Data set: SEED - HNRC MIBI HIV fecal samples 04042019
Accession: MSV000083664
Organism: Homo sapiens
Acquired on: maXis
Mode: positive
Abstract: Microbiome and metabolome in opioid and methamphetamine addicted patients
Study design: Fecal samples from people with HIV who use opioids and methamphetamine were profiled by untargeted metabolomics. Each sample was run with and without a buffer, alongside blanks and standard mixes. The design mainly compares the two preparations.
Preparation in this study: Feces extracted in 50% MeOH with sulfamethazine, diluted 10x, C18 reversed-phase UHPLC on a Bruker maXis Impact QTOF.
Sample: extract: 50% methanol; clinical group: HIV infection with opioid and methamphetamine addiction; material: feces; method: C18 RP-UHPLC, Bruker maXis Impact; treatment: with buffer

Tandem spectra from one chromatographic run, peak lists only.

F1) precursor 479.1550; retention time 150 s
{"peak_list": [[101.0698,1.3],[129.1053,1.4],[226.1207,2.1],[479.1532,100.0]]}

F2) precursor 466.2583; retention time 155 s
{"peak_list": [[72.0825,9.2],[84.0436,5.6],[110.0751,6.1],[129.1001,9.5],[136.0744,7.7],[159.1137,100.0],[160.1149,7.4],[165.0552,10.3],[175.1208,4.3],[179.0405,5.6],[182.0808,18.8],[183.0841,6.1],[183.1146,6.9],[187.1073,58.9],[188.1122,8.5],[225.1668,3.6],[226.1182,4.1],[242.1950,5.7],[244.1296,7.8],[250.1201,3.3],[281.1493,15.1],[282.1504,5.0],[284.2017,3.5],[286.1754,4.5],[355.2231,5.2],[367.1950,4.2],[466.2582,5.0]]}

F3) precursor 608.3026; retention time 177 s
{"peak_list": [[129.1042,5.2],[136.0770,22.0],[137.0821,3.6],[158.0946,12.8],[186.0897,17.9],[242.1518,8.6],[290.1158,5.1],[292.1283,7.1],[307.0814,5.7],[317.2072,5.2],[325.0921,3.9],[349.1576,4.1],[349.1755,5.8],[373.1620,3.7],[416.2004,4.2],[437.2351,4.8],[453.7342,3.6],[479.2170,3.7],[481.2631,7.7],[589.2488,100.0],[590.2526,28.6],[591.2515,12.5],[592.2546,3.9],[605.2200,9.1],[606.2108,5.7]]}

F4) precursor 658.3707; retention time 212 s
{"peak_list": [[72.0816,7.4],[86.0978,12.5],[120.0815,9.0],[129.1026,9.6],[133.0859,4.9],[136.0748,6.5],[158.0945,5.5],[171.1125,4.2],[173.1287,4.7],[182.0807,5.2],[186.1222,7.2],[199.1790,4.9],[201.1209,5.1],[215.1365,7.0],[227.1012,5.0],[257.1597,4.7],[264.1497,4.6],[312.1580,3.9],[461.2885,7.3],[529.2466,4.8],[658.3718,100.0]]}

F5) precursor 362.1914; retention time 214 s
{"peak_list": [[87.0431,3.4],[89.0604,55.2],[90.0639,3.3],[131.0716,2.9],[133.0856,44.0],[136.0756,2.3],[144.0779,8.3],[145.0173,2.4],[166.0884,2.0],[175.0965,2.3],[177.1129,22.7],[178.1159,2.9],[193.0629,2.1],[218.1009,2.5],[221.1379,5.2],[233.0699,5.4],[235.0705,2.4],[243.1240,4.1],[251.0838,3.4],[278.0987,3.3],[287.1487,4.2],[303.1406,3.5],[331.1725,5.0],[337.6757,3.7],[347.1641,2.1],[359.6823,12.4],[360.1861,2.1],[362.1903,100.0]]}

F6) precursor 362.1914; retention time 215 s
{"peak_list": [[84.0814,7.3],[89.0611,46.2],[90.0647,5.6],[129.1012,6.3],[133.0877,43.4],[144.0774,14.9],[173.0764,4.6],[177.1129,18.6],[189.0438,6.5],[196.0862,4.5],[249.1155,4.4],[251.0821,6.4],[277.1016,4.3],[347.1712,5.1],[359.1878,4.7],[359.6835,9.6],[362.1903,100.0]]}

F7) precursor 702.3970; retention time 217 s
{"peak_list": [[84.0818,29.6],[86.0972,12.6],[101.0711,17.6],[129.1058,18.1],[130.0902,10.9],[136.0763,17.8],[159.0918,10.7],[410.2001,10.7],[644.0068,31.9],[702.3936,100.0]]}

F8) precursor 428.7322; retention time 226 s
{"peak_list": [[89.0609,28.0],[90.0646,2.7],[122.0630,1.6],[131.0718,1.6],[133.0864,30.3],[134.0889,3.3],[144.0774,9.9],[166.0919,2.7],[175.0953,1.5],[177.1126,21.5],[178.1163,2.6],[199.0922,1.7],[221.1401,6.4],[233.0667,1.7],[261.1310,1.5],[287.1463,2.8],[331.1721,2.0],[347.1675,1.7],[349.1787,1.4],[375.2037,1.5],[391.1967,1.5],[403.7140,1.9],[425.7233,5.7],[426.2276,5.2],[428.7313,100.0]]}

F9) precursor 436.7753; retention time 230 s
{"peak_list": [[73.0305,13.0],[80.0552,19.0],[87.0458,12.6],[89.0610,86.9],[90.0638,4.2],[102.0678,19.2],[124.0814,8.9],[131.0728,5.5],[133.0867,100.0],[134.0886,4.3],[144.0775,7.2],[146.0919,5.1],[155.0998,4.6],[166.0894,4.5],[177.1123,35.9],[221.1381,4.7],[435.2127,3.8]]}

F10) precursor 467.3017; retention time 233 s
{"peak_list": [[73.0289,4.9],[80.0571,5.2],[86.0976,3.9],[87.0464,4.6],[89.0611,72.4],[90.0653,4.1],[102.0678,7.8],[110.0717,3.1],[124.0818,10.0],[131.0696,4.1],[133.0862,100.0],[134.0904,4.4],[144.0770,18.9],[146.0930,3.5],[155.0998,3.9],[166.0893,11.9],[177.1123,44.2],[178.1151,6.0],[188.1018,3.1],[221.1374,11.2],[271.1464,4.4],[285.1597,12.1],[343.1652,8.8],[344.1735,45.5],[345.1749,9.5],[347.1693,3.3],[393.2061,4.4]]}

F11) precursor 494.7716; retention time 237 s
{"peak_list": [[73.0292,18.4],[80.0557,19.1],[87.0453,15.7],[89.0609,89.1],[90.0629,8.2],[102.0687,35.7],[111.0735,3.8],[117.0926,4.7],[120.0800,4.6],[124.0812,26.6],[133.0862,100.0],[134.0883,7.6],[144.0778,5.8],[146.0940,7.1],[155.1004,5.9],[166.0908,5.4],[177.1129,31.6],[178.1169,4.0],[221.1384,5.6],[494.7711,72.3]]}

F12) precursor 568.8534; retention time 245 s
{"peak_list": [[80.0552,5.8],[87.0453,9.2],[89.0606,58.6],[90.0642,3.2],[102.0684,11.4],[111.0734,3.2],[124.0811,14.1],[131.0706,5.2],[133.0863,100.0],[134.0905,5.3],[144.0776,11.6],[146.0939,7.8],[155.0993,10.2],[166.0906,5.9],[177.1130,44.2],[178.1169,4.2],[199.1255,4.5],[221.1377,9.5]]}

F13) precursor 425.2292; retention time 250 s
{"peak_list": [[89.0606,100.0],[129.1013,11.3],[133.0862,52.5],[134.0910,13.9],[144.0784,54.9],[177.1111,33.7],[181.0416,15.8],[196.0852,13.0],[221.1385,14.1],[233.0695,32.6],[277.0987,15.3],[303.1412,12.1],[321.1180,11.9],[423.2229,67.7],[425.2289,78.7]]}

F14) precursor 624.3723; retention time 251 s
{"peak_list": [[133.0862,3.2],[477.9892,4.2],[540.0056,11.5],[558.0165,3.6],[622.0288,100.0]]}

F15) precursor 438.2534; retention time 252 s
{"peak_list": [[73.0296,17.8],[80.0566,10.5],[87.0456,13.5],[89.0611,78.7],[102.0704,11.8],[124.0818,22.4],[131.0683,9.2],[133.0870,100.0],[144.0775,21.6],[177.1129,60.2],[221.1384,15.0],[233.0690,8.8],[243.1196,8.3],[277.0920,8.9],[393.2054,9.8]]}

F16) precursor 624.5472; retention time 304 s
{"peak_list": [[477.9891,4.0],[540.0067,11.3],[558.0173,3.2],[622.0287,100.0],[623.0312,17.1]]}

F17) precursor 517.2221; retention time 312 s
{"peak_list": [[142.9387,100.0],[344.0501,25.3],[362.0619,14.1],[397.2713,12.0],[398.2824,4.7],[419.2561,4.8],[430.1201,18.1],[448.1293,13.8],[469.2849,8.3],[517.2202,7.8]]}

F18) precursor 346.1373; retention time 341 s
{"peak_list": [[136.9227,100.0],[138.9193,7.5],[154.9327,43.7],[156.9311,3.3],[172.9439,24.4],[190.9544,12.8],[225.1524,3.3],[243.1618,9.3],[305.1083,7.1],[323.1192,9.7],[341.1284,7.4]]}

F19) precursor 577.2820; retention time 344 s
{"peak_list": [[142.9391,23.5],[311.1268,100.0],[312.1298,13.9],[313.1260,5.5],[329.1375,3.5]]}

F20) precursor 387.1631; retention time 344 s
{"peak_list": [[136.9223,100.0],[138.9185,4.3],[145.1009,4.1],[147.1182,5.9],[154.9326,63.1],[156.9304,4.9],[172.9443,31.3],[190.9538,8.3],[192.8814,3.5],[199.1466,3.1],[225.1533,4.0],[305.1101,19.7],[323.1210,16.5],[341.1289,23.0],[359.1394,6.4]]}

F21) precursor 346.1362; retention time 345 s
{"peak_list": [[136.9221,100.0],[138.9164,7.5],[154.9328,67.6],[172.9439,29.2],[174.9395,4.0],[190.9519,8.7],[225.1536,5.6],[243.1609,5.8],[261.1758,4.6],[305.1119,5.8],[323.1196,10.3],[341.1308,6.2]]}

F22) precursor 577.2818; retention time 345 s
{"peak_list": [[142.9390,27.7],[311.1269,100.0],[312.1304,15.4],[313.1255,5.6]]}

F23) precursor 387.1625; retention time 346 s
{"peak_list": [[136.9218,100.0],[138.9201,4.2],[154.9326,56.7],[156.9310,5.3],[172.9427,30.3],[190.9533,6.7],[225.1542,3.2],[261.1732,4.9],[272.8370,3.3],[305.1095,19.8],[306.1142,3.1],[323.1195,20.1],[341.1305,26.2],[342.1351,3.9],[359.1393,7.6]]}

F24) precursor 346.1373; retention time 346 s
{"peak_list": [[120.9297,3.2],[136.9223,100.0],[137.9211,3.1],[154.9326,49.0],[172.9430,29.6],[190.9546,6.3],[225.1567,3.4],[243.1693,3.9],[261.1808,3.4],[305.1135,6.6],[323.1206,10.2],[341.1328,3.2]]}

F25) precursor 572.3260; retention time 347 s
{"peak_list": [[89.0607,12.1],[120.9572,66.7],[133.0863,12.8],[138.9692,4.5],[142.9387,21.2],[144.0780,3.1],[147.0813,9.3],[173.0967,3.5],[177.1141,3.9],[221.1393,4.8],[259.2083,10.8],[289.1465,77.2],[290.1462,12.6],[291.1501,3.5],[305.1588,3.1],[307.1551,5.2],[311.1273,100.0],[329.1356,8.1],[349.1861,5.1],[393.2139,4.4],[437.2378,5.4],[468.3310,7.9],[525.2914,5.1],[569.3209,6.6]]}

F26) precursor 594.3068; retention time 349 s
{"peak_list": [[142.9395,17.4],[311.1269,100.0],[312.1311,11.3],[313.1255,3.9]]}

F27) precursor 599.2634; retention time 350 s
{"peak_list": [[142.9393,13.6],[311.1270,100.0],[312.1302,16.3],[313.1259,13.8],[599.2627,8.7]]}

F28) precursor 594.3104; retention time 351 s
{"peak_list": [[142.9389,11.5],[311.1266,100.0],[312.1295,13.9],[313.1226,4.4],[329.1385,4.1],[544.3234,3.0]]}

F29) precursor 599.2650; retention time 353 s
{"peak_list": [[142.9396,19.7],[311.1268,100.0],[312.1298,16.3],[313.1241,12.1],[329.1383,3.9],[599.2619,4.9]]}

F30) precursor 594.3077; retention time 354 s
{"peak_list": [[142.9393,18.2],[311.1270,100.0],[312.1316,13.9],[313.1242,4.7],[329.1389,3.9],[544.3214,16.8],[544.8240,5.7]]}

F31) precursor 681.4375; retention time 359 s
{"peak_list": [[293.2209,5.9],[413.2664,12.8],[414.2696,4.4],[415.2822,100.0],[416.2858,29.9],[417.2891,4.4],[433.2924,12.5],[434.2977,3.5],[632.3716,8.4],[632.8762,4.1],[633.3722,4.0]]}

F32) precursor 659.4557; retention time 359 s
{"peak_list": [[133.0858,6.5],[147.1156,3.6],[149.1333,3.7],[161.1335,3.8],[177.1120,3.1],[195.1362,6.0],[215.1787,6.3],[221.1528,5.5],[243.2113,4.5],[247.1689,4.0],[261.1821,4.0],[275.2005,3.7],[311.1270,17.8],[321.2540,6.3],[337.2539,4.0],[339.2684,8.6],[355.2625,4.9],[357.2787,100.0],[358.2851,21.1],[373.2747,5.3],[447.0388,3.9],[599.2687,3.8],[610.3604,11.9],[610.8596,9.9],[639.3547,3.3],[659.4500,4.2]]}

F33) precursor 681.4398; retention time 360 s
{"peak_list": [[311.1280,4.6],[413.2666,5.0],[415.2820,100.0],[416.2842,25.1],[433.2912,10.4],[632.3611,3.6],[632.8693,3.3]]}

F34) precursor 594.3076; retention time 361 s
{"peak_list": [[142.9393,12.0],[311.1272,100.0],[312.1312,15.7],[313.1263,4.5]]}

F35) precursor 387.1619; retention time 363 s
{"peak_list": [[136.9221,100.0],[138.9178,4.7],[154.9325,85.3],[172.9424,37.5],[190.9527,17.7],[192.8804,5.2],[225.1498,3.8],[243.1617,4.4],[246.9101,4.7],[272.8394,4.3],[305.1104,18.8],[323.1193,32.2],[324.1192,4.1],[326.8669,4.8],[341.1300,22.4],[359.1407,4.9]]}

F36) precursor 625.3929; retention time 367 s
{"peak_list": [[477.9883,4.4],[540.0067,10.4],[558.0195,3.6],[622.0287,100.0],[623.0313,26.0],[625.3923,55.2]]}

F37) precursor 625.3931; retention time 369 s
{"peak_list": [[89.0605,2.3],[133.0864,5.1],[177.1129,2.3],[477.9868,3.6],[540.0060,10.1],[558.0181,2.6],[622.0289,74.6],[623.0323,20.4],[625.3924,100.0]]}

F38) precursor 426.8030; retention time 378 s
{"peak_list": [[90.0556,37.9],[91.0596,3.6],[223.1381,12.9],[225.1538,6.0],[241.1486,17.1],[254.2117,5.7],[259.1587,17.4],[261.1754,3.9],[266.1791,60.1],[267.1845,10.7],[272.2218,11.7],[277.1676,4.3],[282.1729,3.1],[284.1905,94.0],[285.1926,18.1],[286.1975,3.6],[302.2015,70.7],[303.2045,11.8],[310.1692,83.5],[311.1727,14.5],[314.1607,3.3],[320.2133,9.4],[328.1800,100.0],[329.1833,22.7],[346.1888,21.4],[347.1940,4.3],[373.2369,4.0],[399.2173,13.3]]}

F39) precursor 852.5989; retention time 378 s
{"peak_list": [[133.0866,5.3],[177.1132,3.5],[277.2174,4.5],[310.1701,12.6],[311.1270,18.8],[316.1866,100.0],[328.1803,18.3],[329.1839,3.2],[346.1899,4.7],[399.2173,9.3],[537.3940,5.8],[581.3840,95.7],[582.3868,33.7],[583.3884,6.2],[599.3941,4.4],[735.4896,4.2],[752.5156,22.5],[753.5192,11.7],[754.5227,3.4],[757.4711,94.0],[758.4750,37.4],[759.4771,6.6]]}

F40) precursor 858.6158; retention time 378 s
{"peak_list": [[316.1866,100.0],[317.1898,16.7],[758.4742,5.9]]}

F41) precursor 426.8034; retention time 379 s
{"peak_list": [[90.0558,52.9],[183.1755,7.3],[223.1371,15.4],[225.1522,10.5],[239.1346,3.8],[241.1496,20.9],[243.1644,4.4],[254.2115,5.6],[259.1591,19.4],[261.1761,8.5],[264.1629,4.2],[266.1801,65.8],[267.1811,7.9],[270.1715,3.7],[272.2236,20.9],[282.1760,4.2],[284.1907,91.3],[285.1933,18.8],[300.1864,4.5],[302.2004,69.7],[303.2058,13.2],[310.1700,71.2],[311.1734,13.8],[320.2152,6.9],[328.1801,100.0],[329.1841,18.2],[346.1928,19.9],[399.2165,12.2]]}

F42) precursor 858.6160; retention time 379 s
{"peak_list": [[316.1864,100.0],[317.1894,16.0],[758.4749,6.8]]}

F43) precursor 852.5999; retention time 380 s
{"peak_list": [[133.0865,4.9],[277.2171,3.9],[310.1701,8.7],[311.1271,27.7],[312.1308,3.8],[316.1867,83.5],[328.1803,11.8],[399.2184,5.9],[537.3990,3.7],[581.3841,60.1],[582.3890,21.6],[583.3913,3.9],[752.5145,17.2],[753.5172,9.1],[757.4715,100.0],[758.4737,40.2],[759.4755,7.7]]}

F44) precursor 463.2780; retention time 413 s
{"peak_list": [[121.0650,7.8],[133.0864,12.2],[159.1160,7.6],[165.0896,7.6],[177.1110,9.3],[199.0912,7.1],[247.2071,12.3],[311.1925,8.7],[363.1755,8.4],[397.2395,27.1],[398.2439,15.3],[403.2555,7.8],[407.2034,12.7],[415.2509,49.5],[421.2714,40.8],[433.2628,38.3],[434.2673,12.7],[446.1247,8.1],[451.2726,44.2],[452.2791,8.4],[460.2743,10.0],[461.2903,24.8],[463.2805,100.0]]}

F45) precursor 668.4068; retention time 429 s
{"peak_list": [[667.4034,100.0],[668.4067,35.9]]}

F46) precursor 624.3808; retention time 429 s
{"peak_list": [[477.9905,3.4],[540.0069,11.5],[622.0295,100.0],[624.3805,100.0]]}

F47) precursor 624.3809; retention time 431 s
{"peak_list": [[477.9897,4.1],[540.0063,10.6],[558.0178,3.1],[622.0290,100.0],[624.3806,49.2]]}

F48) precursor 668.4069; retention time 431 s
{"peak_list": [[667.2822,0.7],[667.4033,100.0],[668.3214,0.7],[668.4070,32.2]]}

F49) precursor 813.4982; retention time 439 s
{"peak_list": [[101.0606,2.2],[193.0861,0.8],[233.1918,0.6],[277.2174,1.0],[809.5450,0.6],[810.5447,1.6],[811.5551,0.8],[813.4971,100.0]]}

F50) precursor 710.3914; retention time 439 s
{"peak_list": [[89.0623,1.5],[121.0662,1.9],[133.0842,1.1],[177.1119,1.6],[233.1915,2.5],[277.2178,4.1],[278.2222,2.1],[651.4090,1.7],[707.4423,0.9],[708.4385,1.6],[710.3907,100.0]]}

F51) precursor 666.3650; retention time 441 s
{"peak_list": [[132.0278,1.0],[133.0890,1.1],[221.1348,0.9],[233.1918,2.1],[277.2173,2.3],[278.2191,1.3],[339.2914,0.9],[353.3698,0.9],[607.3803,2.9],[608.3832,1.5],[664.4584,1.2],[666.3658,100.0]]}
